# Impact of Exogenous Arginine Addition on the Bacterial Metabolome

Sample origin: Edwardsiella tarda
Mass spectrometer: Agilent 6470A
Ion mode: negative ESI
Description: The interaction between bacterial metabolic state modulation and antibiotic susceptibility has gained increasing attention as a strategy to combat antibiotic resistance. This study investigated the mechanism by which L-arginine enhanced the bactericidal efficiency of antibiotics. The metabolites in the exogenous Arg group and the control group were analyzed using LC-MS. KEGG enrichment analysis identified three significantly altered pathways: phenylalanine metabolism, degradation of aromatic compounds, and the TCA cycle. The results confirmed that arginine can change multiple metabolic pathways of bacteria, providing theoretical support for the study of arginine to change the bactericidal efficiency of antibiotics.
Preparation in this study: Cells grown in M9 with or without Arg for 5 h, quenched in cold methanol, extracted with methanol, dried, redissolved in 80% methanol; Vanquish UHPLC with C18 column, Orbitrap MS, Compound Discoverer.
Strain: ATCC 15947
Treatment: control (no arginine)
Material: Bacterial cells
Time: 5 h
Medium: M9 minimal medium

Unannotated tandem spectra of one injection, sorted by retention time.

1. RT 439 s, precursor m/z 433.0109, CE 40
#mz, I(rel)
87.9661, 61
116.9952, 62
173.0004, 60
229.9124, 60
240.9903, 75
268.9433, 339
268.9850, 84
284.9739, 999
314.9853, 64
352.9877, 74
372.9881, 133
386.3271, 85
392.9877, 187
412.9923, 176
433.0084, 623

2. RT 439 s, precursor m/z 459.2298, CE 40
#mz, I(rel)
73.9849, 96
218.1944, 999
218.2206, 207
321.2715, 119
338.9849, 152
350.9897, 150
378.9922, 206
418.9784, 252
438.9860, 220
459.2276, 224

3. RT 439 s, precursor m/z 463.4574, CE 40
#mz, I(rel)
78.9577, 106
110.9839, 82
167.0103, 106
185.0209, 24
295.2640, 999
296.2670, 64

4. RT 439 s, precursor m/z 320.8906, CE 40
#mz, I(rel)
54.0798, 68
78.9581, 261
86.9850, 64
96.9579, 73
116.9271, 999
137.9494, 83
152.9948, 371
164.9962, 75
174.9551, 79
204.9884, 70
206.8972, 84
216.9889, 135
240.9892, 78
252.9900, 260
254.9862, 172
260.9970, 209
267.2330, 152
268.2350, 82
272.9959, 115
281.0067, 87
300.9896, 149

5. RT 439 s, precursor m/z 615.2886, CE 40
#mz, I(rel)
78.9578, 999
93.9101, 52
96.0248, 54
96.9680, 76
110.9839, 90
118.9928, 58
120.9683, 122
164.9259, 223
167.0108, 265
174.0069, 51
185.0679, 55
190.8384, 54
198.0898, 45
206.8967, 119
210.0170, 878
268.9758, 62
296.9689, 187
415.1927, 82
425.2252, 184
547.2352, 329
602.4227, 61
615.2938, 410

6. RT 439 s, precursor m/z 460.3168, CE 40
#mz, I(rel)
78.9577, 662
125.9264, 601
158.0567, 617
224.8362, 999

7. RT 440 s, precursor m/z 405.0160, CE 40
#mz, I(rel)
95.8749, 233
132.9780, 312
172.8847, 530
200.8799, 979
240.9888, 679
251.7591, 239
260.9941, 407
266.9843, 400
268.8674, 655
268.9550, 332
281.0025, 510
344.9956, 398
356.9842, 267
364.9851, 999
384.9891, 680

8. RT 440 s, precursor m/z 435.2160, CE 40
#mz, I(rel)
78.9578, 70
110.9840, 54
167.0106, 56
185.0213, 36
267.1975, 133
267.2324, 999
268.2362, 34

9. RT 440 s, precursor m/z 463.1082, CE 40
#mz, I(rel)
78.9577, 107
110.9840, 78
167.0105, 99
185.0212, 27
295.2639, 999

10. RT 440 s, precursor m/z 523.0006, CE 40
#mz, I(rel)
69.9390, 95
78.9579, 240
108.9389, 92
110.9836, 91
112.9841, 205
167.0102, 108
173.9377, 89
227.2006, 108
250.9604, 105
295.2635, 999
296.2676, 212
376.9816, 101
462.9908, 98
463.2839, 348
465.5218, 96
523.0045, 196

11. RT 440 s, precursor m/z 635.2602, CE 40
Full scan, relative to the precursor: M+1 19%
#mz, I(rel)
78.9577, 999
96.9680, 107
97.0764, 92
106.8776, 88
152.9944, 733
158.9778, 135
171.0060, 455
218.2302, 725
218.2558, 235
246.9999, 91
407.2189, 147
635.2648, 327

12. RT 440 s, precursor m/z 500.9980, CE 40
#mz, I(rel)
57.9592, 589
75.0797, 533
112.8435, 523
173.1651, 489
242.8196, 573
290.9877, 702
296.9961, 667
420.0166, 580
420.9887, 746
440.9790, 842
460.9983, 999

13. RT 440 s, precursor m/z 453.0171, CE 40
#mz, I(rel)
78.9575, 21
112.9843, 999
180.9720, 150
248.9322, 22
248.9600, 317
267.1971, 23
284.2679, 23
316.9481, 47
432.9904, 37

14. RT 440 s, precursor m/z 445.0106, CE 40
#mz, I(rel)
104.9524, 999
201.9587, 372
224.8347, 483
240.9276, 375
268.9848, 385
364.9864, 563
384.9881, 630
404.9878, 632
424.9914, 667

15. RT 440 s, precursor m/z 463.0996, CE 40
#mz, I(rel)
78.9578, 101
110.9838, 80
167.0105, 111
185.0207, 25
295.2640, 999

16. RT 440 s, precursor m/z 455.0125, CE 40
#mz, I(rel)
78.9579, 655
96.9687, 468
112.9845, 919
148.8999, 412
227.2014, 914
255.1767, 416
287.2237, 613
290.9859, 999
330.9971, 585
374.9877, 799
394.9945, 724
414.9843, 688
434.9984, 989

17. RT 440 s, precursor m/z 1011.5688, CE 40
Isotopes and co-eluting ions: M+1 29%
#mz, I(rel)
78.9577, 747
96.9681, 53
115.9194, 47
152.9948, 999
253.2168, 360
267.0046, 35
267.2322, 300
429.4895, 38
546.2845, 121
560.2985, 162
1011.5661, 334

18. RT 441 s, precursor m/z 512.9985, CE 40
#mz, I(rel)
68.9810, 55
78.9579, 395
85.8939, 64
104.9528, 137
112.9845, 75
152.9947, 517
240.9306, 122
253.2175, 115
264.9881, 85
267.2326, 999
268.2356, 299
285.2420, 253
314.9896, 71
326.9795, 66
332.2729, 68
346.6712, 71
412.9937, 93
432.9885, 69
452.9840, 99
457.0436, 64
472.9901, 81
480.6982, 71
512.9978, 212

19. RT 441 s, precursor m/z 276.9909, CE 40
#mz, I(rel)
59.0126, 25
99.9242, 21
146.0806, 24
178.9932, 25
188.9974, 24
189.1267, 23
192.9883, 98
205.1590, 999
209.0026, 38
212.9955, 26
216.9885, 54
224.8422, 25
228.9888, 46
233.1541, 452
236.9944, 32
256.9795, 88

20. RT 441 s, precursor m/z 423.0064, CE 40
#mz, I(rel)
50.0396, 66
51.0646, 68
75.9499, 61
78.9578, 592
96.9689, 65
152.9948, 740
153.9976, 90
167.0114, 78
253.2172, 147
254.2209, 544
255.2327, 999
278.9850, 109
342.9801, 153
362.9881, 120
382.9850, 95
402.9880, 224

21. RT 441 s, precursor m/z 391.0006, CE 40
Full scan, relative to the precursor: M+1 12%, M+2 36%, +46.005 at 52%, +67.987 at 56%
#mz, I(rel)
120.0454, 166
174.9555, 195
218.8441, 542
218.8712, 999
266.9864, 623
286.9917, 397
302.9849, 275
330.9828, 313
350.9871, 787
370.9889, 244
371.2446, 185

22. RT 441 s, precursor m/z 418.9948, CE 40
#mz, I(rel)
131.0907, 299
161.1402, 293
176.9743, 307
205.1600, 342
214.9913, 392
240.9888, 324
264.9924, 406
338.9900, 665
358.9933, 434
378.9881, 999
398.9945, 932

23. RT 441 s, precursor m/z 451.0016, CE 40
#mz, I(rel)
78.9578, 224
80.9640, 77
110.9749, 102
110.9836, 80
133.9021, 87
151.9542, 80
178.9474, 131
178.9632, 92
246.9992, 90
253.2165, 441
281.2488, 100
282.2519, 159
283.2278, 999
283.2644, 617
326.9863, 115
334.3020, 86
356.9553, 75
364.9852, 99
390.9841, 242
410.9904, 116
430.9863, 128
450.9992, 361

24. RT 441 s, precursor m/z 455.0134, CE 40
#mz, I(rel)
74.8951, 402
76.9029, 390
112.9842, 999
218.9059, 389
224.8430, 439
227.2025, 710
288.3549, 379
290.9861, 557
310.9942, 425
314.9890, 432
316.0319, 368
326.9828, 466
331.0000, 569
374.9885, 596
387.8959, 382
394.9920, 734
414.9830, 807
434.9923, 739

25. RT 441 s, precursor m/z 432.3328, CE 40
#mz, I(rel)
268.9458, 645
284.9749, 999
296.2662, 354
355.7549, 325
368.9996, 474
372.9886, 367
392.9820, 377

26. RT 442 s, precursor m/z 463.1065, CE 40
#mz, I(rel)
78.9577, 99
110.9839, 80
167.0105, 101
185.0208, 29
218.1720, 29
295.2639, 999

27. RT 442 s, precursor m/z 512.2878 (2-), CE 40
#mz, I(rel)
78.9577, 195
82.6517, 42
84.2683, 42
96.9709, 34
102.9549, 43
152.9947, 501
202.4940, 38
217.9434, 460
217.9692, 66
253.2164, 156
267.2326, 999
268.2341, 71
268.8261, 44
278.2808, 42
432.9892, 48
452.9826, 61
493.9772, 99
506.4310, 43
512.2914, 431
603.3421, 51
757.3481, 133

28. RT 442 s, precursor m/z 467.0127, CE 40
#mz, I(rel)
78.9577, 595
169.0141, 144
182.0484, 303
219.0179, 640
219.0450, 518
242.9771, 130
249.0002, 151
252.9876, 153
269.2124, 597
270.2141, 236
278.9866, 184
295.2628, 192
296.2665, 956
297.2711, 465
298.2725, 999
302.9860, 202
322.9918, 197
338.9885, 169
426.9915, 179
446.9914, 291

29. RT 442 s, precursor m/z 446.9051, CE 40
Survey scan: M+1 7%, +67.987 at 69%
#mz, I(rel)
118.9650, 33
146.9600, 464
174.9551, 999
179.0810, 22
213.2343, 22
240.9894, 25
242.9427, 396
298.9916, 45
310.9315, 71
338.9877, 41
340.9792, 26
406.9831, 42
426.9871, 38

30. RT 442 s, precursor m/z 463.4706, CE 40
#mz, I(rel)
78.9578, 109
110.9839, 82
167.0104, 105
185.0209, 24
295.2641, 999
296.2672, 51

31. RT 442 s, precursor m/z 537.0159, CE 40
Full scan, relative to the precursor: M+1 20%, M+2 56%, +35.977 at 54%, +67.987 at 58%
#mz, I(rel)
78.9578, 421
112.9846, 999
142.9060, 394
152.9950, 444
170.0850, 418
208.2467, 381
248.9610, 418
296.9918, 397
314.2462, 422
356.9877, 495
372.9903, 899
394.4084, 458
476.9835, 456
496.9949, 406

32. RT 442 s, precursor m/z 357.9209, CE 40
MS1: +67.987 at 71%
#mz, I(rel)
51.0323, 411
221.9461, 999
254.1182, 477

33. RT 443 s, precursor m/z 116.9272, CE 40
#mz, I(rel)
99.9245, 178
100.9247, 26
116.9276, 999

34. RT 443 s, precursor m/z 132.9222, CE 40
#mz, I(rel)
100.9323, 49
115.9195, 999
116.9195, 101
117.9171, 57
132.9222, 121

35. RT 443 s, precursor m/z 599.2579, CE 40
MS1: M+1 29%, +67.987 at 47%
#mz, I(rel)
78.9577, 109
110.9840, 74
112.9841, 63
167.0104, 137
185.0210, 20
219.8589, 34
295.2637, 999
296.2664, 43
463.2825, 554
464.2875, 29
531.2700, 209

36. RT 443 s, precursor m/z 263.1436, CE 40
#mz, I(rel)
79.9116, 38
92.9276, 163
99.9247, 55
115.1148, 44
148.9177, 68
172.8541, 40
194.9869, 120
202.9917, 150
214.9938, 61
222.9986, 149
242.9826, 269
243.0100, 58
263.1426, 999

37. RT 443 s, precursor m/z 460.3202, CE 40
#mz, I(rel)
109.1111, 591
183.9592, 795
210.1373, 694
224.8343, 999
224.8569, 758
264.9915, 712
277.2672, 898
420.9895, 853
440.9834, 908

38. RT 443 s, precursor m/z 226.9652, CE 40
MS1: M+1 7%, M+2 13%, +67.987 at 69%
#mz, I(rel)
55.0024, 43
70.9978, 86
85.0054, 49
86.9925, 109
92.9943, 115
102.9874, 150
114.9876, 207
130.9824, 970
140.9946, 61
142.9911, 209
152.2011, 47
158.9775, 999
159.0059, 62
162.9979, 160
178.9914, 96
206.9876, 112

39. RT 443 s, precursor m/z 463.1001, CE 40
#mz, I(rel)
78.9578, 105
110.9839, 76
167.0104, 108
185.0212, 24
295.2640, 999
296.2676, 21

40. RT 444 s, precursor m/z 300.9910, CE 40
#mz, I(rel)
67.8822, 78
78.9577, 900
88.9305, 87
136.9309, 246
146.9600, 192
164.9262, 916
166.9910, 101
197.0028, 146
217.7826, 999
232.9815, 120
240.9886, 353
252.9899, 294
260.9953, 285
274.0619, 91
280.9785, 102
281.0037, 254
300.9918, 616
